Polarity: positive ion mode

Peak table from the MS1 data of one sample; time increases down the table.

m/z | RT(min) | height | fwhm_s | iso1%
564.564 | 17.78 | 3.8e1 | 4 | -
576.558 | 17.78 | 3.4e1 | 4 | -
615.572 | 17.78 | 2.8e1 | 5 | -
273.174 | 17.78 | 2.8e1 | 4 | -
651.668 | 17.80 | 3.4e1 | 7 | -
698.664 | 17.80 | 2.3e1 | 6 | -
148.971 | 17.83 | 1.6e1 | 3 | -
283.915 | 17.83 | 2.9e1 | 4 | -
139.470 | 17.84 | 1.7e1 | 5 | -
110.521 | 17.86 | 2.4e1 | 3 | -
280.912 | 17.86 | 1.8e1 | 4 | -
447.728 | 17.86 | 1.3e1 | 3 | -
217.868 | 17.87 | 1.8e1 | 6 | -
537.732 | 17.87 | 1.0e1 | 4 | -
449.795 | 17.88 | 2.3e1 | 5 | -
284.918 | 17.88 | 2.0e1 | 4 | -
557.681 | 17.88 | 8.1e0 | 4 | -
102.506 | 17.88 | 7.1e0 | 7 | -
133.930 | 17.89 | 3.7e1 | 2 | -
353.845 | 17.89 | 2.7e1 | 4 | -
500.709 | 17.89 | 1.4e1 | 3 | -
102.013 | 17.89 | 9.7e0 | 3 | -
512.701 | 17.89 | 8.1e0 | 3 | -
460.746 | 17.89 | 1.2e1 | 5 | -
148.470 | 17.89 | 1.0e1 | 5 | -
365.799 | 17.89 | 8.1e0 | 7 | -
140.960 | 17.90 | 2.6e1 | 4 | -
294.870 | 17.90 | 2.5e1 | 5 | -
283.911 | 17.90 | 1.7e1 | 2 | -
434.723 | 17.91 | 2.6e1 | 3 | -
273.890 | 17.91 | 1.6e1 | 3 | -
131.971 | 17.92 | 1.6e1 | 5 | -
127.460 | 17.92 | 1.3e1 | 10 | -
537.704 | 17.92 | 1.1e1 | 3 | -
109.024 | 17.93 | 1.7e1 | 10 | -
176.975 | 17.93 | 1.2e1 | 3 | -
490.818 | 17.93 | 1.0e1 | 6 | -
110.974 | 17.93 | 9.1e0 | 4 | -
262.868 | 17.94 | 3.6e1 | 7 | -
256.899 | 17.94 | 3.2e1 | 5 | -
140.989 | 17.94 | 1.4e1 | 4 | -
293.854 | 17.94 | 1.2e1 | 5 | -
109.523 | 17.94 | 6.1e0 | 4 | -
146.978 | 17.94 | 2.6e1 | 6 | -
127.967 | 17.94 | 1.7e1 | 10 | -
151.958 | 17.94 | 1.6e1 | 6 | -
513.817 | 17.94 | 9.2e0 | 3 | -
148.965 | 17.94 | 8.8e0 | 8 | -
110.520 | 17.95 | 3.2e1 | 4 | -
238.376 | 17.95 | 1.3e1 | 5 | -
108.963 | 17.95 | 1.1e1 | 8 | -
671.648 | 17.95 | 9.1e0 | 5 | -
153.007 | 17.96 | 1.6e1 | 3 | -
160.966 | 17.96 | 1.4e1 | 4 | -
105.964 | 17.96 | 1.0e1 | 3 | -
264.882 | 17.96 | 7.1e0 | 4 | -
134.484 | 17.96 | 6.1e0 | 4 | -
122.965 | 17.97 | 8.1e0 | 5 | -
254.923 | 17.97 | 8.1e0 | 4 | -
149.960 | 17.98 | 3.4e1 | 6 | -
406.794 | 17.98 | 2.0e1 | 8 | -
451.799 | 17.98 | 1.9e1 | 5 | -
124.962 | 17.98 | 1.4e1 | 4 | -
512.835 | 18.00 | 3.3e1 | 4 | -
597.659 | 18.00 | 1.9e1 | 8 | -
136.463 | 18.00 | 1.4e1 | 9 | -
282.846 | 18.00 | 5.6e0 | 4 | -
223.992 | 18.01 | 1.0e1 | 4 | -
144.983 | 18.02 | 2.6e1 | 5 | -
288.894 | 18.02 | 2.1e1 | 3 | -
152.999 | 18.02 | 1.4e1 | 5 | -
112.022 | 18.03 | 2.1e1 | 5 | -
571.711 | 18.03 | 3.2e0 | 4 | -
318.799 | 18.04 | 3.4e1 | 8 | -
276.904 | 18.04 | 2.9e1 | 7 | -
425.799 | 18.04 | 9.1e0 | 5 | -
375.805 | 18.04 | 8.1e0 | 5 | -
169.985 | 18.05 | 2.9e1 | 6 | -
285.901 | 18.05 | 2.6e1 | 7 | -
139.001 | 18.05 | 1.8e1 | 4 | -
201.002 | 18.05 | 1.8e1 | 7 | -
245.860 | 18.05 | 6.1e0 | 7 | -
158.001 | 18.06 | 1.6e1 | 4 | -
185.924 | 18.06 | 1.6e1 | 5 | -
147.973 | 18.07 | 3.7e1 | 4 | -
509.725 | 18.07 | 3.0e1 | 9 | -
145.932 | 18.07 | 2.8e1 | 3 | -
213.895 | 18.07 | 1.3e1 | 3 | -
194.920 | 18.07 | 4.1e0 | 4 | -
140.962 | 18.08 | 2.3e1 | 4 | -
361.793 | 18.08 | 2.2e1 | 4 | -
117.942 | 18.08 | 2.1e1 | 5 | -
247.868 | 18.08 | 1.6e1 | 4 | -
102.016 | 18.08 | 1.1e1 | 5 | -
108.968 | 18.08 | 6.0e0 | 5 | -
241.888 | 18.09 | 2.9e1 | 7 | -
141.000 | 18.09 | 2.0e1 | 2 | -
334.795 | 18.09 | 1.1e1 | 5 | -
289.908 | 18.09 | 9.8e0 | 4 | -
129.959 | 18.09 | 9.5e0 | 7 | -
494.812 | 18.10 | 1.6e1 | 3 | -
291.873 | 18.10 | 1.4e1 | 4 | -
420.784 | 18.11 | 7.0e0 | 4 | -
480.727 | 18.11 | 3.5e1 | 9 | -
406.803 | 18.11 | 1.6e1 | 4 | -
125.965 | 18.11 | 1.2e1 | 6 | -
365.791 | 18.11 | 1.1e1 | 5 | -
312.891 | 18.11 | 4.1e0 | 3 | -
554.721 | 18.12 | 5.1e0 | 4 | -
126.969 | 18.13 | 1.8e1 | 8 | -
144.990 | 18.14 | 1.6e1 | 4 | -
218.874 | 18.14 | 1.4e1 | 5 | -
217.858 | 18.14 | 1.2e1 | 7 | -
180.994 | 18.14 | 1.1e1 | 9 | -
478.743 | 18.15 | 1.1e1 | 5 | -
471.805 | 18.15 | 7.1e0 | 4 | -
108.960 | 18.15 | 6.1e0 | 4 | -
276.901 | 18.16 | 2.8e1 | 3 | -
256.895 | 18.16 | 2.7e1 | 4 | -
136.461 | 18.16 | 7.1e0 | 5 | -
111.520 | 18.16 | 6.1e0 | 8 | -
494.789 | 18.16 | 7.1e0 | 5 | -
122.968 | 18.16 | 6.1e0 | 5 | -
176.979 | 18.17 | 1.1e1 | 9 | -
304.899 | 18.18 | 2.7e1 | 7 | -
185.928 | 18.18 | 6.1e0 | 5 | -
305.905 | 18.19 | 1.6e1 | 6 | -
261.893 | 18.19 | 9.1e0 | 5 | -
143.639 | 18.19 | 3.0e0 | 6 | -
112.959 | 18.20 | 3.2e1 | 4 | -
117.962 | 18.20 | 1.3e1 | 4 | -
112.021 | 18.21 | 1.3e1 | 3 | -
112.524 | 18.21 | 3.7e0 | 4 | -
145.934 | 18.21 | 2.9e1 | 7 | -
465.770 | 18.21 | 5.1e0 | 3 | -
108.970 | 18.22 | 8.3e0 | 3 | -
135.945 | 18.22 | 6.1e0 | 4 | -
140.967 | 18.23 | 1.7e1 | 4 | -
193.925 | 18.23 | 1.6e1 | 7 | -
409.784 | 18.23 | 1.0e1 | 6 | -
242.891 | 18.23 | 8.1e0 | 4 | -
237.949 | 18.24 | 4.1e0 | 4 | -
556.713 | 18.24 | 2.0e0 | 5 | -
117.938 | 18.25 | 1.8e1 | 6 | -
121.957 | 18.26 | 5.1e0 | 3 | -
213.885 | 18.26 | 4.6e0 | 5 | -
305.906 | 18.27 | 1.2e1 | 4 | -
110.522 | 18.27 | 9.1e0 | 3 | -
156.970 | 18.27 | 1.2e1 | 9 | -
135.949 | 18.27 | 9.6e0 | 4 | -
139.018 | 18.27 | 8.9e0 | 5 | -
152.978 | 18.27 | 5.1e0 | 4 | -
363.799 | 18.28 | 3.7e1 | 9 | -
589.709 | 18.28 | 2.0e0 | 5 | -
138.970 | 18.29 | 6.6e0 | 5 | -
100.970 | 18.29 | 2.0e0 | 5 | -
125.468 | 18.29 | 2.0e0 | 5 | -
146.952 | 18.30 | 8.6e0 | 5 | -
180.989 | 18.30 | 5.1e0 | 6 | -
161.974 | 18.30 | 5.1e0 | 5 | -
100.961 | 18.30 | 5.1e0 | 4 | -
111.974 | 18.31 | 3.0e1 | 7 | -
131.967 | 18.31 | 1.5e1 | 6 | -
118.945 | 18.31 | 1.1e1 | 5 | -
155.972 | 18.31 | 4.1e0 | 5 | -
241.889 | 18.32 | 2.1e1 | 8 | -
169.980 | 18.32 | 8.8e0 | 5 | -
131.974 | 18.32 | 1.0e1 | 5 | -
108.964 | 18.32 | 8.1e0 | 6 | -
144.937 | 18.32 | 5.1e0 | 4 | -
115.971 | 18.33 | 2.6e1 | 10 | -
101.009 | 18.33 | 2.0e0 | 3 | -
276.897 | 18.34 | 1.4e1 | 5 | -
125.970 | 18.34 | 1.0e1 | 9 | -
107.953 | 18.34 | 1.0e1 | 5 | -
137.972 | 18.34 | 9.1e0 | 4 | -
147.966 | 18.34 | 3.0e0 | 4 | -
125.966 | 18.35 | 8.1e0 | 5 | -
263.877 | 18.36 | 2.4e1 | 5 | -
100.509 | 18.36 | 1.0e1 | 6 | -
147.966 | 18.38 | 3.0e0 | 4 | -
100.933 | 18.38 | 6.1e0 | 2 | -
130.009 | 18.39 | 6.1e0 | 6 | -
105.960 | 18.39 | 4.1e0 | 4 | -
218.868 | 18.40 | 3.0e0 | 6 | -
172.008 | 18.41 | 5.1e0 | 3 | -
111.018 | 18.43 | 1.0e1 | 4 | -
247.874 | 18.43 | 6.1e0 | 5 | -
117.940 | 18.43 | 2.8e1 | 9 | -
411.771 | 18.43 | 3.0e0 | 5 | -
252.899 | 18.43 | 2.0e0 | 3 | -
158.010 | 18.44 | 1.2e1 | 4 | -
139.966 | 18.45 | 3.6e1 | 13 | -
126.965 | 18.45 | 7.1e0 | 4 | -
408.791 | 18.46 | 2.5e1 | 4 | -
100.937 | 18.46 | 1.3e1 | 4 | -
102.095 | 18.47 | 4.1e0 | 4 | -
241.880 | 18.48 | 1.1e1 | 5 | -
101.967 | 18.49 | 7.1e0 | 4 | -
138.978 | 18.49 | 5.1e0 | 4 | -
